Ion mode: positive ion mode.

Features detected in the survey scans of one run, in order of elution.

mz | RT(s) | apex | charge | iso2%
534.491 | 954 | 7.0e1 | - | -
664.670 | 954 | 5.8e1 | - | -
551.520 | 954 | 5.1e1 | - | -
688.652 | 954 | 4.4e1 | 1 | -
702.692 | 954 | 3.7e1 | - | -
527.523 | 954 | 3.2e1 | - | -
618.421 | 954 | 1.4e1 | - | -
605.572 | 954 | 5.9e1 | - | -
553.543 | 954 | 5.9e1 | - | -
676.662 | 954 | 5.8e1 | - | -
644.601 | 954 | 5.5e1 | - | -
577.543 | 954 | 5.2e1 | - | -
637.641 | 954 | 3.8e1 | - | -
704.690 | 954 | 2.8e1 | - | -
571.466 | 954 | 1.7e1 | - | -
574.536 | 955 | 7.2e1 | - | -
546.495 | 955 | 5.5e1 | - | -
609.604 | 955 | 5.0e1 | - | -
569.570 | 955 | 4.5e1 | - | -
559.483 | 955 | 2.5e1 | - | -
601.412 | 955 | 1.7e1 | - | -
493.457 | 955 | 1.3e1 | - | -
678.680 | 955 | 6.0e1 | - | -
658.621 | 955 | 5.5e1 | - | -
482.467 | 955 | 4.7e1 | - | -
141.983 | 955 | 4.0e1 | - | -
597.617 | 955 | 3.9e1 | - | -
939.589 | 955 | 3.2e1 | - | -
500.503 | 955 | 2.3e1 | - | -
556.558 | 956 | 4.0e1 | - | -
570.582 | 956 | 3.7e1 | - | -
738.474 | 956 | 3.3e1 | - | -
558.493 | 956 | 3.2e1 | - | -
539.522 | 956 | 6.0e1 | - | -
563.519 | 956 | 4.6e1 | - | -
619.592 | 956 | 4.5e1 | - | -
661.636 | 956 | 3.7e1 | - | -
484.487 | 956 | 3.7e1 | - | -
663.651 | 956 | 3.4e1 | - | -
521.474 | 956 | 2.0e1 | - | -
726.687 | 956 | 1.7e1 | - | -
490.439 | 956 | 1.5e1 | - | -
607.592 | 957 | 6.3e1 | - | -
635.614 | 957 | 5.2e1 | - | -
589.549 | 957 | 4.1e1 | - | -
700.659 | 957 | 4.0e1 | - | -
696.641 | 957 | 2.8e1 | - | -
468.447 | 957 | 2.6e1 | - | -
470.462 | 957 | 2.5e1 | - | -
565.542 | 957 | 6.6e1 | - | -
605.583 | 957 | 5.8e1 | - | -
737.478 | 957 | 5.7e1 | - | -
223.986 | 957 | 2.6e1 | - | -
483.471 | 957 | 1.8e1 | - | -
768.716 | 957 | 1.3e1 | - | -
560.513 | 958 | 6.3e1 | - | -
520.476 | 958 | 5.6e1 | - | -
700.668 | 958 | 3.8e1 | - | -
528.544 | 958 | 3.2e1 | - | -
186.979 | 958 | 2.6e1 | - | -
646.612 | 958 | 7.8e1 | - | -
664.661 | 958 | 6.5e1 | 1 | -
512.512 | 958 | 6.4e1 | - | -
688.666 | 958 | 5.1e1 | - | -
631.590 | 958 | 3.8e1 | - | -
668.611 | 958 | 3.2e1 | - | -
643.585 | 958 | 2.8e1 | - | -
100.011 | 958 | 2.2e1 | - | -
526.527 | 959 | 7.1e1 | - | -
644.607 | 959 | 7.0e1 | - | -
642.592 | 959 | 5.5e1 | - | -
651.660 | 959 | 4.2e1 | - | -
652.667 | 959 | 4.2e1 | - | -
547.500 | 959 | 3.3e1 | - | -
671.617 | 959 | 2.3e1 | - | -
478.438 | 959 | 1.8e1 | - | -
588.548 | 959 | 7.4e1 | - | -
610.619 | 959 | 7.3e1 | - | -
638.639 | 959 | 6.7e1 | - | -
614.552 | 959 | 6.4e1 | - | -
603.548 | 959 | 4.6e1 | - | -
383.302 | 959 | 4.5e1 | - | -
649.635 | 959 | 4.1e1 | - | -
523.498 | 959 | 3.3e1 | - | -
480.441 | 959 | 2.6e1 | - | -
559.520 | 959 | 2.5e1 | - | -
355.273 | 959 | 1.6e1 | - | -
540.542 | 960 | 7.6e1 | - | -
534.499 | 960 | 6.9e1 | - | -
572.516 | 960 | 4.7e1 | - | -
541.553 | 960 | 3.7e1 | - | -
787.441 | 960 | 2.8e1 | - | -
703.663 | 960 | 2.6e1 | - | -
655.582 | 960 | 2.6e1 | - | -
527.536 | 960 | 2.4e1 | - | -
136.023 | 960 | 1.4e1 | - | -
557.581 | 960 | 1.2e1 | - | -
581.575 | 960 | 6.1e1 | - | -
635.608 | 960 | 5.3e1 | - | -
607.583 | 960 | 4.7e1 | - | -
815.522 | 960 | 4.6e1 | - | -
141.983 | 960 | 3.5e1 | - | -
730.714 | 960 | 2.4e1 | - | -
110.018 | 960 | 1.6e1 | - | -
385.284 | 960 | 1.3e1 | - | -
588.543 | 961 | 7.7e1 | - | -
579.563 | 961 | 6.7e1 | - | -
672.617 | 961 | 5.1e1 | - | -
551.526 | 961 | 4.8e1 | - | -
532.472 | 961 | 4.1e1 | - | -
516.429 | 961 | 2.0e1 | - | -
100.007 | 961 | 1.6e1 | - | -
452.400 | 961 | 1.6e1 | - | -
226.950 | 961 | 7.2e1 | - | -
617.411 | 961 | 6.3e1 | - | -
684.622 | 961 | 3.8e1 | - | -
659.620 | 961 | 3.6e1 | - | -
587.529 | 961 | 3.1e1 | - | -
544.468 | 961 | 3.1e1 | - | -
698.644 | 961 | 2.7e1 | - | -
470.470 | 961 | 2.3e1 | - | -
186.145 | 961 | 1.5e1 | - | -
486.491 | 961 | 1.4e1 | - | -
702.677 | 962 | 4.0e1 | - | -
570.489 | 962 | 3.1e1 | - | -
530.457 | 962 | 2.8e1 | - | -
727.688 | 962 | 1.7e1 | - | -
746.747 | 962 | 1.6e1 | - | -
569.576 | 963 | 5.0e1 | - | -
556.571 | 963 | 3.7e1 | - | -
612.623 | 963 | 3.3e1 | - | -
513.517 | 963 | 2.6e1 | - | -
504.449 | 963 | 2.5e1 | - | -
657.618 | 963 | 2.5e1 | - | -
113.012 | 963 | 2.0e1 | - | -
619.432 | 963 | 1.7e1 | - | -
616.569 | 963 | 7.7e1 | - | -
367.284 | 963 | 7.4e1 | - | -
522.495 | 963 | 7.2e1 | - | -
139.987 | 963 | 5.8e1 | - | -
631.582 | 963 | 4.1e1 | - | -
332.287 | 963 | 3.8e1 | - | -
182.961 | 963 | 2.8e1 | - | -
141.958 | 963 | 2.2e1 | - | -
624.632 | 964 | 7.3e1 | 1 | -
690.681 | 964 | 5.5e1 | - | -
397.287 | 964 | 4.7e1 | - | -
555.560 | 964 | 4.5e1 | - | -
673.634 | 964 | 2.9e1 | - | -
143.069 | 964 | 2.6e1 | - | -
693.678 | 964 | 2.3e1 | - | -
595.594 | 964 | 6.3e1 | - | -
901.547 | 964 | 5.8e1 | - | -
609.606 | 964 | 5.4e1 | - | -
642.589 | 964 | 5.1e1 | 1 | -
498.497 | 964 | 4.8e1 | 1 | -
686.645 | 964 | 4.1e1 | - | -
685.433 | 964 | 2.2e1 | - | -
681.701 | 964 | 2.1e1 | - | -
532.477 | 965 | 4.4e1 | - | -
102.093 | 965 | 1.3e1 | - | -
539.526 | 965 | 5.7e1 | - | -
494.462 | 965 | 3.7e1 | - | -
525.518 | 965 | 3.3e1 | - | -
551.535 | 966 | 5.3e1 | - | -
146.980 | 966 | 3.8e1 | - | -
407.325 | 966 | 2.6e1 | - | -
726.686 | 966 | 2.1e1 | - | -
486.499 | 966 | 1.8e1 | - | -
478.428 | 966 | 1.7e1 | - | -
729.715 | 966 | 1.5e1 | - | -
662.652 | 966 | 7.5e1 | - | -
812.482 | 966 | 5.8e1 | 1 | -
678.663 | 966 | 5.2e1 | - | -
628.565 | 966 | 5.2e1 | - | -
575.520 | 966 | 4.2e1 | - | -
506.463 | 966 | 3.7e1 | - | -
631.592 | 967 | 4.9e1 | - | -
563.527 | 967 | 4.5e1 | - | -
598.632 | 967 | 3.2e1 | - | -
651.652 | 967 | 5.1e1 | - | -
663.645 | 967 | 3.9e1 | - | -
143.956 | 967 | 3.8e1 | - | -
611.625 | 967 | 3.1e1 | - | -
509.480 | 967 | 2.9e1 | - | -
596.595 | 968 | 7.7e1 | - | -
647.629 | 968 | 3.9e1 | - | -
684.637 | 968 | 3.4e1 | - | -
484.484 | 968 | 2.6e1 | - | -
478.437 | 968 | 2.2e1 | - | -
504.447 | 968 | 2.0e1 | - | -
536.500 | 968 | 7.6e1 | - | -
610.609 | 968 | 7.4e1 | - | -
588.534 | 968 | 7.2e1 | - | -
644.594 | 968 | 6.3e1 | - | -
674.646 | 968 | 6.3e1 | - | -
619.584 | 968 | 5.7e1 | - | -
670.622 | 968 | 5.0e1 | - | -
527.525 | 968 | 3.5e1 | - | -
497.484 | 968 | 2.1e1 | - | -
